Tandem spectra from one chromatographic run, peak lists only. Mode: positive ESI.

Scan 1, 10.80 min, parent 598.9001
strong (>30%): 595.919 596.419 596.923 598.900
medium (5-30%): 117.092 166.087 177.111 188.104 221.136 237.240 254.149 261.131 265.160 276.156 287.140 314.761 333.184 385.368 487.331 583.415 587.409 587.907 588.408 588.901

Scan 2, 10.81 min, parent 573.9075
strong (>30%): 133.086 144.076 175.075 177.111 217.086 441.368 482.375 557.383 562.915 565.397 571.424 573.905
medium (5-30%): 124.086 166.089 201.166 218.090 232.124 241.197 243.125 254.139 276.157 295.231 439.253 439.751 457.314 483.372 558.382 563.411 563.924 565.890 566.393 569.321 571.931

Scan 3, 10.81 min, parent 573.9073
strong (>30%): 133.086 144.075 175.075 177.111 217.085 439.252 557.383 565.393 573.905
medium (5-30%): 166.089 175.152 210.117 216.077 218.091 221.135 232.129 243.155 254.140 277.218 295.229 377.213 380.280 385.364 397.385 439.749 441.373 482.377 558.388 562.912 563.417 563.924 565.895 566.396 566.901 571.428 571.929

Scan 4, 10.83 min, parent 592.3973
strong (>30%): 151.075 416.365 417.371
medium (5-30%): 145.048 150.068 152.079 164.082 175.075 191.106 217.086 218.087 236.237 247.094 297.279 416.450 418.378 419.377 441.372 482.374 483.378 557.386 558.393
weak (<5%): 107.047 137.130 138.069 153.084 163.063 177.088 192.109 216.075 397.386 442.379 514.411 576.578 589.484 592.395

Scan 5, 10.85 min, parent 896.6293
strong (>30%): 554.514 572.524 573.527
medium (5-30%): 252.267 264.268 282.279 283.282 300.290 536.503 555.518 574.529 896.633
weak (<5%): 109.099 149.132 219.212 247.241 254.246 265.251 266.250 270.276 272.257 273.258 284.285 301.294 314.267 318.300 319.306 506.492 518.498 519.503 537.505 556.520 734.575 735.580

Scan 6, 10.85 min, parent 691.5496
strong (>30%): 282.280 355.263
medium (5-30%): 105.067 131.084 143.081 184.075 185.130 209.130 213.160 215.182 245.154 261.178 273.185 283.281 285.245 313.277 319.242 337.253 345.333 346.344 349.204 355.320 356.264 367.317 373.274 374.280 396.345 411.286 637.513 639.494 640.506 655.533 657.506 657.664 689.502 689.587

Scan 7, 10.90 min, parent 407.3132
strong (>30%): 407.312
medium (5-30%): 126.038 405.299
weak (<5%): 146.118 155.008 367.317

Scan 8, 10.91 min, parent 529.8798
strong (>30%): 133.086 144.075 177.110 188.102 210.114 232.128 276.157 298.170 336.255 341.341 395.224 395.724 518.890 519.386 521.372 521.869 525.284 529.882
medium (5-30%): 124.082 221.136 222.141 254.143 297.310 375.194 377.214 384.229 397.243 417.219 421.242 526.298 527.906

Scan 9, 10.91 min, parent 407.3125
strong (>30%): 407.313
medium (5-30%): 405.297
weak (<5%): 98.983 126.035 155.008

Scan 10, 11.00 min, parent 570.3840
strong (>30%): 182.049 570.383
medium (5-30%): 183.049 194.049 196.065 250.113 251.117 502.321 514.323
weak (<5%): 134.045 145.102 161.130 168.035 195.051 456.285 515.329 568.364 568.420

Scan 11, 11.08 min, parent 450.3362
strong (>30%): 450.336
medium (5-30%): 91.055 105.069 170.095 182.095 183.098 184.111 228.102 264.269 436.419

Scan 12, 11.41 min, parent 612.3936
strong (>30%): 182.049 612.394
medium (5-30%): 183.051 184.045 194.048 196.064 250.112 544.328 556.327
weak (<5%): 95.084 109.101 123.117 134.047 145.106 147.115 173.128 187.149 197.066 297.242 301.252 425.396 496.311 498.318 502.320 545.344 557.342 558.338 592.394 595.503 609.482

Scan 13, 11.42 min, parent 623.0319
strong (>30%): 95.084 168.002 262.247 266.280 289.946 291.239 294.229 309.945 331.956 393.969 411.984 413.982 455.982 476.002 477.386 477.990 478.989 540.005 558.012 589.488 620.542 623.032

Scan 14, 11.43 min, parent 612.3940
strong (>30%): 182.049 612.393
medium (5-30%): 109.102 134.048 183.046 194.047 196.064 250.112 251.115 295.222 414.300 425.402 544.329 556.336 557.334 609.459
weak (<5%): 147.116 173.157 505.364 545.334 558.336 610.412 610.498

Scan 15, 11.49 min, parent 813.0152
strong (>30%): 184.073
medium (5-30%): 133.085 144.077 149.097 165.091 166.089 177.110 185.074 249.110 293.138 427.346 636.627 654.641 810.599 811.036 813.017
weak (<5%): 109.100 117.094 131.066 145.051 155.099 175.134 188.102 215.146 233.168 247.102 265.106 273.106 320.146 389.255 493.367 555.407 556.408 557.416 636.690 654.743

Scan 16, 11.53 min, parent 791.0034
strong (>30%): 407.313
medium (5-30%): 133.086 166.091 177.112 184.073 408.318 409.319 790.997
weak (<5%): 99.042 117.090 143.071 144.076 149.095 165.091 175.133 185.076 188.105 212.122 221.135 232.130 233.099 233.174 247.093 249.113 265.107 273.114 277.138 293.139 294.137 319.258 409.271 555.404 770.669 787.605 788.520 789.028

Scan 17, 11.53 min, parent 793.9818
strong (>30%): 407.312
medium (5-30%): 133.085 165.091 408.317 409.318 791.507 793.981
weak (<5%): 144.075 149.097 166.092 173.115 175.130 177.112 184.071 188.101 216.072 221.141 233.174 265.107 291.217 293.135 294.141 319.258 355.268 392.200 401.745 481.256 555.401 599.503 701.384 787.427 789.433 790.577 791.004 791.634 792.005

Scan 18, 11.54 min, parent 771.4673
strong (>30%): 184.073 768.990 769.494 771.469
medium (5-30%): 133.084 144.077 149.097 165.090 166.091 177.112 188.101 210.116 221.137 249.111 293.137 298.142 555.400 556.407 760.991 767.032 768.588
weak (<5%): 175.093 194.994 232.129 247.097 250.112 261.137 265.110 276.157 600.514 657.393 658.374 701.389 745.432 767.524 769.671

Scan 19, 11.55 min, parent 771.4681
strong (>30%): 165.090 768.988 771.470
medium (5-30%): 99.044 133.085 144.076 149.097 166.090 184.073 188.100 249.111 265.106 293.140 555.398 767.514 769.491 769.586 769.628
weak (<5%): 177.110 178.115 185.074 221.139 254.139 298.166 306.273 307.277 393.212 556.401 599.492 745.421 768.516 768.587 769.107 769.674

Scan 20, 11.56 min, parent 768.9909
strong (>30%): 133.086 144.076 165.091 166.089 177.109 184.072 766.513 768.990
medium (5-30%): 117.091 131.068 145.048 149.096 155.099 168.110 179.110 188.103 189.128 191.104 210.116 221.136 229.005 247.095 249.113 265.105 293.138 320.155 507.219 509.231 555.410 599.500 744.523 749.620 758.509 765.941 767.017

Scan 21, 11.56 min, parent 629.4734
strong (>30%): 629.474
medium (5-30%): 107.087 135.115 161.136 247.238 297.275 332.194 337.240 355.268 591.497 627.459
weak (<5%): 173.128 335.182

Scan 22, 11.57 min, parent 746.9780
strong (>30%): 144.076 165.090 166.090 177.111 184.073 293.137 744.996 746.975
medium (5-30%): 122.060 124.080 133.086 149.096 151.147 168.079 175.094 188.103 191.104 210.116 221.137 247.098 249.111 249.159 250.116 265.107 265.161 342.163 521.812 555.408 730.589 736.492 738.981 744.499 745.420

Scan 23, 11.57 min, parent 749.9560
strong (>30%): 165.091 184.075 746.978 747.480 747.986 749.957
medium (5-30%): 99.042 133.085 144.075 149.095 151.074 166.089 175.095 177.112 188.101 191.106 210.112 221.140 249.113 250.115 265.104 273.112 293.139 309.193 342.189 503.349 509.271 701.383 720.612 730.586 731.583 732.600 738.965 739.964 746.569 747.574

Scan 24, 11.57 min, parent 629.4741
strong (>30%): 629.472
medium (5-30%): 109.102 297.275 627.459
weak (<5%): 337.230 349.235 591.481

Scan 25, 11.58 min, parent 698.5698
strong (>30%): 306.279
medium (5-30%): 307.280 321.257 324.291 339.267 340.279 662.550 680.560 681.561
weak (<5%): 125.095 147.116 149.095 149.132 177.128 185.130 189.128 189.162 250.251 262.251 263.237 264.264 299.058 300.293 308.287 319.223 325.297 326.302 518.489 561.519 663.556 664.539 682.555 695.528 696.579 696.665 698.577

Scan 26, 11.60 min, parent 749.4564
strong (>30%): 749.454
medium (5-30%): 133.088 144.078 149.094 165.090 166.090 171.101 175.137 177.113 184.074 188.103 249.112 265.105 293.142 349.175 555.406 730.589 746.562 746.975 747.481
weak (<5%): 99.042 113.058 131.082 145.101 163.117 191.107 217.120 235.104 265.164 283.166 317.242 511.382 524.797 738.469 747.083 747.671

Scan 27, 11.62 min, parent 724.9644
strong (>30%): 133.085 144.077 149.095 165.091 166.090 177.112 249.108 293.139 429.345 724.969
medium (5-30%): 99.048 134.087 149.128 151.075 175.094 188.105 221.136 233.099 247.092 254.145 265.109 310.187 370.188 430.337 430.383 452.261 499.785 502.279 511.389 555.406 700.371 716.447 716.961 722.482 722.997

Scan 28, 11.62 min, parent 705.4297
strong (>30%): 705.429
medium (5-30%): 99.043 127.062 133.088 144.077 145.048 149.095 165.090 166.088 188.105 249.110 254.145 276.158 293.140 313.275 511.378 694.929 699.381 702.948 703.455
weak (<5%): 130.061 177.109 184.076 243.143 339.287 465.297 702.536

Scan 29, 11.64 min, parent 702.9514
strong (>30%): 144.075 149.094 165.090 166.090 249.113 293.135 702.951
medium (5-30%): 99.043 117.092 125.073 126.065 128.080 133.085 175.098 177.111 177.160 221.115 221.134 265.099 265.162 273.112 294.139 319.236 339.289 465.303 479.249 511.387 555.402 667.533 683.607 692.467 694.940 700.474 700.967

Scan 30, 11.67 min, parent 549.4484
strong (>30%): 549.449
medium (5-30%): 182.046 194.048 295.222
weak (<5%): 269.243 483.382 501.399 533.416 547.459

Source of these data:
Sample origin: Homo sapiens
Mass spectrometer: maXis
Study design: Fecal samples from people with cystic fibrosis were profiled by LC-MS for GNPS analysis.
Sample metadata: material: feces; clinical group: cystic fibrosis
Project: CF Fecal study
